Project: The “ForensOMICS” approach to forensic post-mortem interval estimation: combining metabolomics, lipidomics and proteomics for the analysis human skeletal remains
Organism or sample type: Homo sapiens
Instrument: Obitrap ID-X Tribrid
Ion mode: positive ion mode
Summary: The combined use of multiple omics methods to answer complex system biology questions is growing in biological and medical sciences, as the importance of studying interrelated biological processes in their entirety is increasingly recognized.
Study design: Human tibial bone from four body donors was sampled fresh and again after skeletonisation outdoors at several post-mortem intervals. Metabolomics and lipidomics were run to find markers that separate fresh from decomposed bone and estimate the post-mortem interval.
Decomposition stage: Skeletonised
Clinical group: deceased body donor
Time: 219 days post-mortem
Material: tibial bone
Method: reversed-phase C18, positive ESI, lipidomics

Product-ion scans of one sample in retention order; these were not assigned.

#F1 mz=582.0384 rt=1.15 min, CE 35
Ion m/z|Abundance
86.879|0.30
89.060|1.00
96.109|0.32
133.086|0.79
141.971|0.33
184.091|0.29
283.264|0.42
342.777|0.38
346.339|0.36
488.260|0.41
538.235|0.33

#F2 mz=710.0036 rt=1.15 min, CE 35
Ion m/z|Abundance
87.045|0.40
88.901|0.31
89.060|1.00
133.087|0.62
246.216|0.37
252.297|0.29
282.786|0.33
495.270|0.41
496.273|0.54
579.842|0.31
664.464|0.62

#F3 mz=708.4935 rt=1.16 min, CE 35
Ion m/z|Abundance
88.948|0.11
89.060|0.18
133.087|0.21
217.070|0.12
233.193|0.13
253.848|0.12
327.081|0.64
383.146|1.00
439.208|0.88
495.272|0.89
551.335|0.38
607.396|0.34
653.031|0.12
663.461|0.84
708.500|0.46

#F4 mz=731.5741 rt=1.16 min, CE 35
Ion m/z|Abundance
89.060|0.84
100.087|0.49
111.867|0.45
133.087|1.00
133.872|0.45
187.975|0.48
197.227|0.48
297.198|0.51
327.652|0.53
431.738|0.49
474.868|0.54
723.995|0.47
731.578|0.75

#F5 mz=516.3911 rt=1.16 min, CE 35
Ion m/z|Abundance
201.016|0.87
225.803|0.78
229.196|0.95
434.754|0.87
440.354|1.00
516.392|0.93

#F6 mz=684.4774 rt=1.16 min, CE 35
Ion m/z|Abundance
89.060|1.00
133.086|0.75
151.978|0.51
250.166|0.40
280.783|0.50
299.333|0.42
304.983|0.47
311.157|0.39
343.210|0.41
364.286|0.42

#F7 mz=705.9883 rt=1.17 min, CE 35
Ion m/z|Abundance
84.016|0.49
89.060|0.90
100.889|0.41
103.112|0.47
125.879|0.54
130.932|0.43
133.087|1.00
155.930|0.50
159.032|0.58
193.202|0.44
221.139|0.45
264.718|0.50
279.864|0.48

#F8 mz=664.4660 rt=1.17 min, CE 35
Ion m/z|Abundance
89.060|0.31
111.108|0.11
121.065|0.12
133.086|0.28
177.113|0.13
221.140|0.12
233.191|0.11
265.062|0.12
277.218|0.16
440.210|0.16
457.449|0.13
467.900|0.12
488.931|0.11
496.272|0.23
608.397|0.27
637.980|0.14
647.441|0.15
664.469|1.00

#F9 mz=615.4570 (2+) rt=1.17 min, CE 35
Ion m/z|Abundance
125.591|0.06
133.086|0.13
133.918|0.06
139.234|0.06
161.165|0.07
170.759|0.07
173.459|1.00
193.539|0.07
218.335|0.08
237.062|0.08
278.046|0.08
284.780|0.09
341.380|0.10
373.978|0.09
702.939|0.10
944.836|0.10

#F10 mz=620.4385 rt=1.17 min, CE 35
Ion m/z|Abundance
89.060|0.41
123.034|0.17
133.086|0.44
138.138|0.16
233.190|0.20
247.982|0.19
277.217|0.27
336.037|0.17
547.426|0.16
555.974|0.16
575.024|0.21
603.411|0.35
620.443|1.00

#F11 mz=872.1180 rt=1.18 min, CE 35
Ion m/z|Abundance
126.027|0.67
147.986|0.86
165.150|0.81
181.212|0.93
202.001|0.82
243.018|0.87
254.319|0.99
356.756|0.96
732.294|0.95
746.848|1.00

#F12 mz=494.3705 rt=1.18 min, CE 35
Ion m/z|Abundance
86.906|0.53
89.060|1.00
103.076|0.62
116.040|0.53
118.972|0.53
164.921|0.69
185.227|0.53
203.870|0.61
461.796|0.64

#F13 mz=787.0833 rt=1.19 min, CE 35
Ion m/z|Abundance
103.119|0.39
104.034|0.43
125.134|0.48
135.058|0.59
160.815|0.57
164.921|0.85
166.214|0.67
195.098|0.68
195.994|0.64
223.919|0.71
243.055|0.87
275.138|0.82
304.883|0.83
355.043|0.84
388.877|0.75
445.461|0.72
458.656|1.00
620.732|0.79

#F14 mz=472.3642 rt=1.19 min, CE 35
Ion m/z|Abundance
83.903|0.96
87.894|0.89
93.096|0.86
118.847|1.00
118.852|0.90
265.779|0.89
421.103|0.98

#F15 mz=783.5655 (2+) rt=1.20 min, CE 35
Ion m/z|Abundance
133.086|0.10
144.135|0.10
153.472|0.10
160.529|0.09
169.857|0.08
173.457|1.00
173.467|0.31
180.990|0.10
210.234|0.08
236.539|0.12
261.430|0.11
501.058|0.11
513.705|0.10
618.026|0.10
932.073|0.12
1178.254|0.12
1342.044|0.12

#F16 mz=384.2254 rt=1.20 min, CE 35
Ion m/z|Abundance
64.045|0.32
87.044|0.52
100.979|0.30
103.039|0.61
117.091|1.00
135.943|0.31
175.133|0.48
209.221|0.33
315.943|0.36

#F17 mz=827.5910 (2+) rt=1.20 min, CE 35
Ion m/z|Abundance
143.283|0.13
147.335|0.13
147.344|0.17
147.353|0.53
147.363|0.29
147.372|0.18
147.384|0.17
147.684|0.18
149.541|0.13
151.143|0.13
161.236|0.14
165.950|0.16
173.454|0.34
173.464|1.00
210.755|0.15
214.770|0.18
238.448|0.21
276.910|0.17
326.402|0.20
366.900|0.19
453.407|0.21
494.512|0.22
643.657|0.19
902.339|0.21
1204.059|0.19

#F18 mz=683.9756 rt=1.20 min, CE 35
Ion m/z|Abundance
89.060|0.67
133.086|1.00
177.112|0.58
249.976|0.55
286.032|0.52
311.756|0.54
407.690|0.56
489.165|0.58
596.110|0.52
672.317|0.61

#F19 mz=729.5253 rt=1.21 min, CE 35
Ion m/z|Abundance
89.060|1.00
313.805|0.52
655.521|0.53
699.534|0.50

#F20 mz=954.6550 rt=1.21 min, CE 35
Ion m/z|Abundance
109.124|0.51
118.839|0.58
143.920|0.60
159.997|0.76
194.223|0.83
197.195|0.75
258.273|0.76
339.767|0.81
341.751|0.88
344.974|0.88
399.449|0.85
497.851|0.77
625.718|0.89
716.901|1.00

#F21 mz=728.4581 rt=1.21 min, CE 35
Ion m/z|Abundance
89.060|1.00
94.940|0.16
101.969|0.16
123.909|0.16
133.087|0.59
177.114|0.22
232.244|0.17
366.866|0.21
415.770|0.22
476.314|0.16
711.565|0.33
722.380|0.19

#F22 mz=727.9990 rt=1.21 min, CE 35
Ion m/z|Abundance
89.060|0.90
95.031|0.51
133.087|1.00
182.012|0.41
272.812|0.42
333.913|0.44
366.942|0.51
374.448|0.44
442.731|0.44

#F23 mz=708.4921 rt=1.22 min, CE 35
Ion m/z|Abundance
89.060|0.47
101.064|0.17
133.087|0.24
227.202|0.38
328.728|0.16
383.145|0.47
439.207|0.43
490.340|0.18
495.271|0.80
551.333|0.23
607.398|0.36
663.462|0.65
708.500|1.00

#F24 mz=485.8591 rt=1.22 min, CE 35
Ion m/z|Abundance
89.060|1.00
98.952|0.38
190.194|0.39
262.943|0.38
328.314|0.42
353.689|0.50

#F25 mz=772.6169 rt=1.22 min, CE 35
Ion m/z|Abundance
89.060|0.48
119.904|0.52
133.086|0.95
192.001|0.67
278.693|0.85
300.081|0.91
310.176|0.84
456.477|0.88
596.730|0.93
670.893|1.00

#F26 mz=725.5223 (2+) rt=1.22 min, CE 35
Ion m/z|Abundance
133.086|0.57
134.089|0.10
171.998|0.07
173.461|1.00
177.112|0.14
180.689|0.07
221.111|0.08
228.621|0.08
244.580|0.07
282.087|0.09
295.823|0.10
357.310|0.08
389.644|0.09
485.050|0.08
1038.588|0.09
1068.018|0.15
1213.902|0.10

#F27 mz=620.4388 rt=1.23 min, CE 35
Ion m/z|Abundance
87.044|0.11
89.060|0.24
133.086|0.14
147.081|0.08
233.191|0.15
277.217|0.16
287.185|0.08
354.673|0.09
410.930|0.08
548.277|0.10
603.413|0.25
620.443|1.00

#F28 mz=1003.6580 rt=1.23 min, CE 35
Ion m/z|Abundance
101.863|0.62
105.145|0.60
107.879|0.57
149.993|0.73
540.330|1.00

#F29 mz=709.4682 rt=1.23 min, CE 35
Ion m/z|Abundance
84.091|0.41
87.003|0.33
89.060|1.00
123.831|0.38
129.045|0.35
133.087|0.66
136.040|0.39
150.901|0.41
177.113|0.50
198.185|0.36
343.893|0.38
438.038|0.40
440.212|0.76
608.399|0.64
644.799|0.43
664.462|0.89

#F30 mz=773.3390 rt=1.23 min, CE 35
Ion m/z|Abundance
89.060|1.00
98.981|0.41
106.108|0.49
113.153|0.57
127.017|0.62
129.163|0.61
133.086|0.75
152.910|0.70
175.975|0.81
197.782|0.85
235.989|0.77
310.003|0.85
453.486|0.80

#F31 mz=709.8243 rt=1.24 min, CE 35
Ion m/z|Abundance
89.060|1.00
92.971|0.33
113.842|0.31
126.871|0.30
133.087|0.69
150.033|0.35
163.180|0.34
176.225|0.32
250.165|0.30
265.746|0.29
496.273|0.33
664.463|0.49

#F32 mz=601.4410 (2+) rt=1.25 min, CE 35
Ion m/z|Abundance
112.771|0.06
116.252|0.07
125.581|0.07
131.084|0.07
133.086|0.26
136.471|0.07
173.459|1.00
177.113|0.13
195.837|0.07
287.698|0.09
417.262|0.14
453.253|0.09
642.029|0.10
712.385|0.10
866.927|0.09

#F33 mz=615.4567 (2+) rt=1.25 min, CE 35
Ion m/z|Abundance
112.578|0.11
120.273|0.09
123.388|0.09
124.450|0.09
125.426|0.08
133.086|0.24
138.905|0.09
143.263|0.10
144.976|0.09
147.780|0.09
162.246|0.10
173.457|1.00
173.466|0.26
177.112|0.16
180.342|0.11
189.069|0.11
189.448|0.12
195.333|0.10
195.839|0.11
234.237|0.13
298.326|0.13
365.033|0.11
396.264|0.13
588.029|0.12
617.458|0.16
1111.520|0.14

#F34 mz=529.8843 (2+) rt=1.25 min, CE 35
Ion m/z|Abundance
111.992|0.07
115.271|0.07
119.892|0.07
126.404|0.07
132.871|0.09
143.009|0.12
155.606|0.09
162.144|0.11
163.480|0.09
173.458|1.00
173.467|0.26
175.145|0.10
306.942|0.11
309.341|0.11
313.205|0.11
402.157|0.14
519.098|0.11
590.426|0.11
605.151|0.12
760.917|0.13
872.480|0.14

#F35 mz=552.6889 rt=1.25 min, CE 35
Ion m/z|Abundance
89.060|1.00
101.007|0.32
133.086|0.60
202.789|0.35

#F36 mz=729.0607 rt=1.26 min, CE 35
Ion m/z|Abundance
87.045|0.31
87.087|0.17
89.060|1.00
101.853|0.17
113.041|0.17
126.900|0.20
133.087|0.46
177.114|0.48
259.871|0.19
531.836|0.20
541.783|0.21
597.394|0.22
675.199|0.19

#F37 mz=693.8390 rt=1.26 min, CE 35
Ion m/z|Abundance
87.044|0.49
89.060|1.00
126.877|0.34
133.086|0.70
188.053|0.38
278.009|0.33
332.065|0.38
490.912|0.35

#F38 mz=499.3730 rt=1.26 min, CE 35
Ion m/z|Abundance
72.907|0.38
89.060|0.55
94.059|0.54
111.927|0.40
133.086|0.90
164.921|1.00
294.879|0.51
383.844|0.44

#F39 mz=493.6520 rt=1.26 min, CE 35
Ion m/z|Abundance
80.055|0.33
89.060|1.00
95.001|0.40
156.204|0.34

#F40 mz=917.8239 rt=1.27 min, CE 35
Ion m/z|Abundance
133.086|0.75
525.938|0.61
750.611|1.00
889.029|0.59
